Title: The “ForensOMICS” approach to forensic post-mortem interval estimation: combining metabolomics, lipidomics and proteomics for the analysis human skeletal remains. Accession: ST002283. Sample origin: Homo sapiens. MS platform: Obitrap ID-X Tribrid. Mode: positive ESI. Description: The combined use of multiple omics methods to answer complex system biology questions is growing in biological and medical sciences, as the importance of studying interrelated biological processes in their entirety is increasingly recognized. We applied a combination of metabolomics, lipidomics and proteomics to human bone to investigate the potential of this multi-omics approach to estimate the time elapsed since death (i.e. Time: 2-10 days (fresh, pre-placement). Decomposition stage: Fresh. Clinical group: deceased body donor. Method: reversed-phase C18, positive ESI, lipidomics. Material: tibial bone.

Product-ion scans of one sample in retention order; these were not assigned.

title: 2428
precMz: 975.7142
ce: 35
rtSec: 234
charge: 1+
mz: [103.997, 115.033, 119.890, 192.936, 251.234, 277.817, 351.215, 397.857, 556.235, 645.473, 647.488, 975.714]
int: [2, 2, 2, 3, 4, 3, 4, 3, 3, 6, 8, 100]

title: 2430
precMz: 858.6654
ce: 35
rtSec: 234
mz: [114.856, 132.170, 133.086, 177.112, 184.074, 240.886, 309.874, 319.166, 319.189, 467.373, 468.211, 507.152, 656.490, 737.431]
int: [25, 25, 100, 86, 43, 31, 30, 38, 33, 50, 41, 37, 40, 37]

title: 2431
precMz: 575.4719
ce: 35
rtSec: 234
mz: [83.249, 83.468, 124.243, 147.334, 147.342, 147.352, 147.363, 147.373, 147.382, 165.579, 170.950, 173.457, 173.466, 293.567]
int: [19, 19, 20, 25, 21, 61, 61, 22, 23, 19, 23, 100, 51, 20]

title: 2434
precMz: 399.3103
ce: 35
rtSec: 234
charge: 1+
mz: [79.916, 81.070, 179.124, 349.035, 383.331]
int: [53, 71, 49, 54, 100]

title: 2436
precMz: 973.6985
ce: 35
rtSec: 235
mz: [115.136, 134.897, 138.889, 143.121, 190.918, 332.309, 332.382, 620.176, 744.032, 852.626, 973.692]
int: [6, 8, 8, 7, 9, 10, 10, 11, 10, 11, 100]

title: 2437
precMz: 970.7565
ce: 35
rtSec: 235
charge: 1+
mz: [103.905, 107.888, 132.822, 135.946, 151.111, 218.256, 224.791, 277.217, 287.053, 293.782, 330.897, 333.115, 466.883, 724.833]
int: [58, 54, 81, 73, 89, 95, 90, 90, 89, 78, 80, 85, 100, 86]

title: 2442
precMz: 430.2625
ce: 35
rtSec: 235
mz: [108.020, 129.891, 135.924, 227.104, 290.958, 294.879, 358.309, 430.263]
int: [13, 12, 11, 11, 11, 14, 100, 13]

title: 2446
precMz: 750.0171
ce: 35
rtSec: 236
mz: [84.005, 89.060, 90.960, 139.844, 184.074, 215.838, 246.760, 253.176, 305.206]
int: [30, 62, 30, 53, 100, 57, 63, 65, 60]

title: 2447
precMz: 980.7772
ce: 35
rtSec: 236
mz: [99.125, 103.958, 105.070, 138.071, 172.116, 316.953, 350.113, 352.287, 570.102, 758.586]
int: [35, 39, 64, 51, 57, 69, 100, 91, 78, 78]

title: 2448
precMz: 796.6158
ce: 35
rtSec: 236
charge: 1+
mz: [227.201, 796.616]
int: [100, 15]

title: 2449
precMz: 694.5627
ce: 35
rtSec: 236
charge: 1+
mz: [95.956, 109.102, 136.180, 287.956, 339.291, 342.223, 377.064, 448.262, 505.388, 613.483, 631.495, 647.195]
int: [49, 49, 56, 42, 45, 41, 47, 46, 61, 69, 100, 42]

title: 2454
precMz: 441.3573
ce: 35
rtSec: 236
mz: [77.985, 84.985, 89.060, 97.924, 112.982, 129.106, 133.086, 170.116, 260.252, 314.927, 381.260, 422.863, 428.331, 441.357]
int: [6, 6, 15, 7, 6, 8, 9, 6, 6, 7, 7, 6, 6, 100]

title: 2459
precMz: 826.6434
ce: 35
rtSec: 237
mz: [91.878, 154.157, 170.049, 184.074, 238.824, 255.842, 351.812, 375.943]
int: [7, 10, 11, 100, 11, 14, 14, 18]

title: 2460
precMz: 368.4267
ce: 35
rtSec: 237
mz: [61.088, 151.143, 160.184, 164.920, 171.805, 368.426]
int: [1, 1, 1, 1, 1, 100]

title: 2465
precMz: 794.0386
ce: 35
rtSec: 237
mz: [89.060, 138.833, 166.890, 180.087, 184.073, 188.948, 200.090, 251.962, 316.061, 350.034, 388.862, 438.342, 576.432, 716.207]
int: [47, 49, 51, 63, 100, 44, 55, 58, 59, 60, 53, 62, 56, 57]

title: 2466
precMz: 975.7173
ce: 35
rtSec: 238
mz: [97.001, 115.932, 117.092, 133.086, 161.053, 196.156, 325.709, 352.245, 975.706]
int: [8, 13, 11, 11, 14, 17, 17, 15, 100]

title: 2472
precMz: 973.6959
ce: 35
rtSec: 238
mz: [98.956, 138.973, 140.943, 183.078, 256.194, 359.858, 458.014, 472.979, 714.547, 907.149, 935.989, 973.694]
int: [10, 15, 14, 17, 18, 20, 22, 19, 22, 19, 20, 100]

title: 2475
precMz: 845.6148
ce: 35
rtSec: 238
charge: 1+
mz: [93.956, 184.073, 259.016, 259.301, 311.754, 337.161, 353.231, 367.805, 422.058, 563.357, 573.774, 583.147, 673.505, 845.613]
int: [2, 6, 2, 2, 2, 2, 5, 2, 2, 7, 2, 2, 7, 100]

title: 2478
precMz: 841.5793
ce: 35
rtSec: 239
mz: [164.066, 184.074, 223.894, 301.199, 369.699, 383.244, 384.247, 403.852, 493.391, 494.394, 581.788, 587.098, 633.049, 841.579]
int: [10, 50, 10, 11, 12, 14, 13, 15, 26, 41, 15, 12, 14, 100]

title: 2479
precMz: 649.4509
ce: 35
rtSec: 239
mz: [105.853, 213.938, 277.086, 292.154, 334.969, 449.868, 496.413, 510.569, 649.451]
int: [5, 5, 5, 5, 5, 5, 5, 5, 100]

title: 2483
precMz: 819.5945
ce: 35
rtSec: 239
mz: [89.060, 122.092, 133.086, 134.010, 150.889, 173.099, 207.992, 263.762, 330.215, 448.713, 563.359, 581.162, 819.596]
int: [3, 4, 5, 4, 4, 4, 5, 5, 5, 5, 11, 5, 100]

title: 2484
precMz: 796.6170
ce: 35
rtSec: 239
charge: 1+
mz: [227.201, 796.617]
int: [100, 13]

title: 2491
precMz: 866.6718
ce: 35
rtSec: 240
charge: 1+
mz: [133.086, 143.894, 177.113, 177.893, 250.127, 378.925, 414.082, 452.462, 493.392, 676.140, 695.437, 719.575, 770.893, 850.371]
int: [68, 40, 46, 40, 42, 49, 47, 46, 100, 60, 50, 54, 53, 55]

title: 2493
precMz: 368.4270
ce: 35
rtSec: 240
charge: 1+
mz: [71.085, 173.462, 368.426]
int: [1, 2, 100]

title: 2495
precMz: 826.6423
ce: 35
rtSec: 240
mz: [101.929, 109.101, 113.102, 125.899, 131.835, 184.074, 185.076, 307.183, 322.240, 347.117, 527.498, 665.060]
int: [28, 23, 22, 31, 26, 100, 41, 39, 40, 39, 42, 50]

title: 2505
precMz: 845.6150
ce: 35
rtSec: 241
mz: [116.960, 184.073, 203.968, 232.068, 260.996, 262.195, 287.977, 308.755, 353.230, 416.221, 541.357, 563.357, 673.504, 845.611]
int: [2, 10, 4, 3, 3, 4, 3, 4, 5, 3, 4, 7, 7, 100]

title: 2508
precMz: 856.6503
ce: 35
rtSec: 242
mz: [95.086, 103.874, 153.196, 179.915, 225.186, 383.245, 399.194, 484.762, 493.390, 516.253, 604.336, 827.607, 838.639]
int: [56, 27, 33, 37, 38, 55, 42, 47, 100, 42, 47, 47, 51]

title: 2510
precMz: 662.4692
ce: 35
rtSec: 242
mz: [100.911, 112.139, 119.068, 134.023, 139.098, 277.195, 490.360, 580.613, 589.088, 644.605, 662.469]
int: [8, 8, 9, 8, 10, 9, 18, 10, 9, 8, 100]

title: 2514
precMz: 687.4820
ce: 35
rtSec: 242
mz: [83.967, 89.060, 101.979, 109.101, 123.052, 133.086, 133.897, 147.020, 152.862, 280.714, 405.227, 515.373, 687.483]
int: [3, 9, 3, 3, 3, 4, 3, 3, 3, 3, 6, 10, 100]

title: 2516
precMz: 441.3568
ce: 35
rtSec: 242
mz: [89.060, 114.974, 132.872, 133.086, 152.949, 212.207, 254.793, 441.356]
int: [5, 2, 2, 5, 2, 2, 2, 100]
